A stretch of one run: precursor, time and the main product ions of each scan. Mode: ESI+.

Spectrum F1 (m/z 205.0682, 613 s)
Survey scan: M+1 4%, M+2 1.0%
96.9916   2
118.1017   2
188.0712   2
205.0685   100

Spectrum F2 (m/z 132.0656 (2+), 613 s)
58.0659   6
68.0502   8
86.0607   100
86.0973   3
132.0658   33

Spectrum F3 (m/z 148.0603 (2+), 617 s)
56.0503   60
61.3161   5
65.6242   6
65.6284   5
74.0607   13
78.1958   5
79.9046   5
80.1947   5
80.2449   5
95.4687   5
102.0556   100
115.9687   6
125.7581   6
148.0598   7
157.0825   8

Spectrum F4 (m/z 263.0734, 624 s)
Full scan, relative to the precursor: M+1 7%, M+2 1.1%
216.9351   4
263.0739   100

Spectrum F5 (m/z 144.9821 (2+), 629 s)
62.9298   58
121.9665   100
144.9823   8

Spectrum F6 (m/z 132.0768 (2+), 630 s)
68.0503   4
86.0607   13
90.0556   100
132.0770   62

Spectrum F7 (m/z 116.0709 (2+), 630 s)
56.5480   6
61.0208   6
70.0659   100
71.5324   6
89.1105   6
116.0707   21

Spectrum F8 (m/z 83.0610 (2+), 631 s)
51.2732   95
63.0472   98
70.4020   83
83.0611   97
88.3566   100
96.6636   91
99.8801   84

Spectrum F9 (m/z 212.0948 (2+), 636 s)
58.0659   7
59.0498   1
70.0659   1
72.0815   5
88.0764   2
90.0920   4
123.0113   3
168.0689   1
212.0950   100
216.2652   1

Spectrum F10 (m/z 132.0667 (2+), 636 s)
68.0503   3
86.0608   8
87.0561   4
90.0556   100

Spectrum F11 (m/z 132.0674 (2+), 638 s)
68.0502   3
86.0607   7
87.0559   4
90.0556   100

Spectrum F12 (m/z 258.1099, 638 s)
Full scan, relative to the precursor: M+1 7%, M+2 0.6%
60.0816   8
71.0738   5
86.0971   15
98.9847   7
104.1075   100
125.0001   12
184.0734   4
214.9398   4
258.1104   41

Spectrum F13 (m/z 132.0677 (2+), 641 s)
86.0607   6
87.0559   3
90.0556   100

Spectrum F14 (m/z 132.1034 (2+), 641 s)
86.0607   5
87.0559   4
90.0556   100

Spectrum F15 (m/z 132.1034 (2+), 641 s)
86.0607   5
87.0560   4
90.0556   100

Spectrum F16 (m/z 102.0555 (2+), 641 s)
56.0503   100
84.0452   6
102.0555   10

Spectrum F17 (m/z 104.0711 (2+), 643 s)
53.4332   24
57.0344   51
58.0660   28
58.3231   19
60.0816   63
62.6577   21
62.9301   24
86.0608   100
88.3576   24
100.5308   23
104.0716   44
114.4676   23

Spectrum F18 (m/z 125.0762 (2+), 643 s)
60.0574   82
62.6583   4
78.0678   100
82.3737   3
86.8697   4
89.0554   4
107.0661   21
126.7708   3
140.1992   3

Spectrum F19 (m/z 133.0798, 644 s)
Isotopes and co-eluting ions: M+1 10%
87.0640   4
88.0595   4
90.0556   56
91.0588   100
133.0812   78

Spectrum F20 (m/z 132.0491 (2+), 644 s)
86.0607   3
87.0559   3
90.0556   100

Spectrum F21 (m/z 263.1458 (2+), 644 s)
90.0556   13
132.0769   100
216.2244   3

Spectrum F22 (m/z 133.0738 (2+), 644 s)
87.0640   4
88.0593   3
90.0556   58
91.0588   100

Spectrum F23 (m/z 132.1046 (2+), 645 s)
87.0559   4
90.0556   100

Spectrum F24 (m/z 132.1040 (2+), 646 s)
87.0560   4
90.0556   100

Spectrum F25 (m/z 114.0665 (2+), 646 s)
50.9819   2
52.4940   2
56.5458   2
56.5489   2
63.1586   2
68.0501   10
72.0452   4
79.0550   2
86.0719   15
105.9368   2
114.0666   100

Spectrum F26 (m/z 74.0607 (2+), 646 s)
56.0503   100
57.0343   50
74.0608   76

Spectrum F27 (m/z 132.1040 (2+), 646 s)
87.0560   3
90.0556   100

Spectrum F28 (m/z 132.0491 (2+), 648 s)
90.0556   100

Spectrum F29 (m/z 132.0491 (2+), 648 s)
87.0559   4
90.0556   100

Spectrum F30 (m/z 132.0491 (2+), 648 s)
87.0560   4
90.0556   100

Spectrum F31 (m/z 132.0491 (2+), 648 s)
87.0560   3
90.0555   100

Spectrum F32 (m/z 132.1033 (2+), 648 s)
87.0559   3
90.0556   100

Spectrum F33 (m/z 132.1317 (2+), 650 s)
87.0558   4
90.0556   100

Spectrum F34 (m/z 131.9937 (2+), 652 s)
87.0560   4
90.0556   100

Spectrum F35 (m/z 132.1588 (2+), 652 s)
87.0559   4
90.0555   100

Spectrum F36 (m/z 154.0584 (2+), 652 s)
136.0483   100
154.0580   3

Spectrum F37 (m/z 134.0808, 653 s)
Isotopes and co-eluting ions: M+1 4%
91.0588   14
92.0598   100
134.0814   72

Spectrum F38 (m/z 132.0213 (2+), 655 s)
87.0560   4
90.0556   100

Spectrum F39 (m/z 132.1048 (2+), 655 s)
87.0559   4
90.0556   100

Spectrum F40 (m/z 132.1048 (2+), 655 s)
87.0560   4
90.0556   100

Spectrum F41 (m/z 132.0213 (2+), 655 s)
87.0560   4
90.0555   100

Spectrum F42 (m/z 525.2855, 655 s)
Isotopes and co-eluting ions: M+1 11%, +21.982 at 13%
90.0556   29
132.0770   100
211.2309   9
211.2570   9
263.1465   71
394.2163   6

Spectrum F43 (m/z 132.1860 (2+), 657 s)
87.0560   3
90.0555   100

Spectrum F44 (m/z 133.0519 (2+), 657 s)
88.0592   4
90.0556   56
91.0588   100

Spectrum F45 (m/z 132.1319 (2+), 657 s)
87.0559   4
90.0555   100

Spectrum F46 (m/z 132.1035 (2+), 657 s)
87.0559   4
90.0555   100

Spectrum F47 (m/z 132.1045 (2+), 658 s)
87.0560   4
90.0555   100

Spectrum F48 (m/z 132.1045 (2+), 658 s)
87.0560   3
90.0556   100

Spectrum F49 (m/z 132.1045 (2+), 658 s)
87.0559   4
90.0555   100

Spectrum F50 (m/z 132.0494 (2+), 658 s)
87.0560   4
90.0556   100

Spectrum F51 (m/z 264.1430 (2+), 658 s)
90.0556   18
91.0588   8
132.0769   100
133.0811   76

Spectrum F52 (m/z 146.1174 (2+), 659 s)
60.0816   9
87.0447   100
146.1176   12

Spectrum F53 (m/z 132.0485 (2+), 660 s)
87.0560   3
90.0555   100

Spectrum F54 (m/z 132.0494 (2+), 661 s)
87.0560   4
90.0556   100

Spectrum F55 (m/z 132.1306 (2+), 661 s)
87.0561   4
90.0556   100

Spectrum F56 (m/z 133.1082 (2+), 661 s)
88.0589   3
90.0555   56
91.0588   100
115.0704   3

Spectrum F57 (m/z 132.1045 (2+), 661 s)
87.0559   4
90.0555   100

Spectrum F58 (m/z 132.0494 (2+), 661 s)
87.0560   3
90.0555   100

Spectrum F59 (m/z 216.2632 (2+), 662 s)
70.2608   60
78.2675   75
115.4047   100
178.1581   65
186.9389   76
203.4720   71

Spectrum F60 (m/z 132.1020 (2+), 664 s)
87.0560   4
90.0556   100

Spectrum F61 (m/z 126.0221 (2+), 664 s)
108.0118   51
126.0221   100

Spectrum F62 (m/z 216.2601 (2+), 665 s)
60.7860   68
76.5981   72
77.3063   80
96.5994   73
133.8468   100
157.0787   89
226.1929   95

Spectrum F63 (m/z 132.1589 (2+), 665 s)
87.0559   4
90.0555   100

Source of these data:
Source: Mus musculus
MS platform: Thermo Q Exactive HF hybrid Orbitrap
Study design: Neonatal mice were made hyperglycemic with streptozotocin to model phase I retinopathy of prematurity, and retinas at postnatal day 10 were compared with vehicle-injected controls. The study asks how hyperglycemia changes retinal amino acid and metabolite profiles.
Treatment: vehicle (PBS)
Extract: 80% methanol
Strain: C57BL/6J
Method: HILIC; SeQuant ZIC-pHILIC (150 x 2.1mm, 5um)
Health: normal control
Material: Retina
Time: postnatal day 10
Dataset: Postnatal hyperglycemia alters amino acid profile in retinas
